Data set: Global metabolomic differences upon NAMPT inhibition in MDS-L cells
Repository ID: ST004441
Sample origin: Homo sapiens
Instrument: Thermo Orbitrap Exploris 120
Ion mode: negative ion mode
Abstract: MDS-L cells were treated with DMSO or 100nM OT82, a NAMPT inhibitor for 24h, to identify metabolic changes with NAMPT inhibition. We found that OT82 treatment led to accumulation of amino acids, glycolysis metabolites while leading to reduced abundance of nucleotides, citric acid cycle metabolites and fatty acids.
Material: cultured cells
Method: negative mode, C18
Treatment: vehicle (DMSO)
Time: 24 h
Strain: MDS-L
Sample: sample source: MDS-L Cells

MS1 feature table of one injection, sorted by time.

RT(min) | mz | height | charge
2.15 | 285.207 | 3.8e5 | -
2.15 | 371.244 | 2.2e5 | -
2.15 | 408.269 | 2.2e5 | -
2.15 | 448.175 | 2.1e5 | -
2.15 | 455.267 | 1.1e5 | -
2.15 | 791.563 | 8.2e4 | -
2.15 | 545.264 | 7.1e4 | -
2.15 | 437.177 | 5.7e4 | -
2.15 | 259.082 | 4.2e4 | -
2.15 | 371.138 | 3.7e5 | -
2.15 | 357.123 | 2.9e5 | 1
2.15 | 343.267 | 1.7e5 | -
2.15 | 412.170 | 1.6e5 | -
2.15 | 405.268 | 1.4e5 | -
2.15 | 422.150 | 1.2e5 | -
2.15 | 616.462 | 1.2e5 | -
2.15 | 565.396 | 1.1e5 | -
2.15 | 721.501 | 8.9e4 | -
2.15 | 523.216 | 8.6e4 | -
2.15 | 774.529 | 8.2e4 | -
2.15 | 765.548 | 7.3e4 | -
2.15 | 221.067 | 6.1e4 | -
2.15 | 343.177 | 5.5e4 | -
2.16 | 241.181 | 3.5e5 | 1
2.16 | 225.111 | 2.9e5 | -
2.16 | 311.117 | 2.2e5 | -
2.16 | 378.294 | 1.7e5 | -
2.16 | 435.278 | 1.4e5 | -
2.16 | 481.115 | 1.0e5 | -
2.16 | 631.516 | 9.0e4 | -
2.16 | 889.572 | 8.9e4 | -
2.16 | 541.305 | 7.5e4 | -
2.16 | 219.088 | 7.3e4 | -
2.16 | 587.239 | 7.1e4 | -
2.16 | 871.691 | 6.4e4 | -
2.16 | 378.301 | 6.2e4 | -
2.16 | 257.140 | 6.1e4 | -
2.16 | 73.030 | 5.8e4 | -
2.16 | 367.250 | 5.6e4 | -
2.16 | 468.234 | 5.2e4 | -
2.16 | 303.145 | 5.0e4 | -
2.16 | 491.226 | 4.8e4 | -
2.16 | 503.163 | 1.3e5 | -
2.16 | 861.549 | 8.6e4 | -
2.16 | 724.520 | 6.6e4 | -
2.16 | 521.397 | 6.1e4 | -
2.16 | 739.511 | 5.5e4 | -
2.16 | 391.270 | 4.8e4 | -
2.16 | 315.181 | 4.8e4 | -
2.17 | 456.203 | 4.0e5 | 1
2.17 | 135.895 | 2.4e5 | -
2.17 | 472.257 | 1.2e5 | -
2.17 | 476.192 | 6.0e4 | -
2.17 | 199.170 | 4.7e4 | -
2.17 | 167.144 | 1.6e5 | -
2.17 | 359.262 | 9.4e4 | -
2.17 | 580.339 | 9.1e4 | -
2.17 | 161.100 | 5.9e4 | -
2.18 | 169.123 | 1.8e5 | -
2.18 | 368.219 | 1.6e5 | -
2.18 | 243.160 | 1.5e5 | -
2.18 | 597.368 | 1.2e5 | -
2.18 | 489.147 | 8.3e4 | -
2.18 | 444.198 | 7.3e4 | -
2.18 | 299.150 | 4.2e4 | -
2.18 | 417.268 | 2.6e5 | -
2.18 | 277.181 | 2.6e5 | -
2.18 | 403.325 | 2.6e5 | -
2.18 | 509.261 | 2.0e5 | -
2.18 | 427.182 | 1.7e5 | -
2.18 | 253.181 | 1.5e5 | -
2.18 | 241.217 | 1.4e5 | -
2.18 | 653.358 | 1.1e5 | -
2.18 | 498.262 | 1.1e5 | -
2.18 | 521.387 | 9.9e4 | -
2.18 | 393.374 | 9.7e4 | -
2.18 | 350.237 | 7.4e4 | -
2.18 | 423.145 | 7.1e4 | -
2.18 | 385.171 | 6.6e4 | -
2.18 | 447.236 | 6.1e4 | -
2.18 | 103.957 | 6.0e4 | -
2.18 | 489.269 | 6.0e4 | -
2.18 | 148.907 | 5.9e4 | -
2.18 | 327.181 | 4.6e4 | -
2.18 | 736.492 | 4.3e4 | -
2.18 | 271.155 | 4.1e4 | -
2.19 | 366.163 | 3.2e5 | -
2.19 | 194.082 | 2.7e5 | -
2.19 | 357.247 | 2.5e5 | -
2.19 | 329.233 | 1.0e5 | -
2.19 | 271.119 | 7.3e4 | -
2.19 | 236.096 | 6.7e4 | -
2.19 | 344.271 | 6.0e4 | -
2.19 | 381.195 | 1.7e5 | -
2.19 | 353.207 | 1.3e5 | -
2.19 | 579.357 | 1.1e5 | -
2.19 | 297.171 | 1.0e5 | -
2.19 | 156.912 | 8.8e4 | -
2.19 | 429.288 | 6.1e4 | -
2.19 | 329.161 | 5.7e4 | -
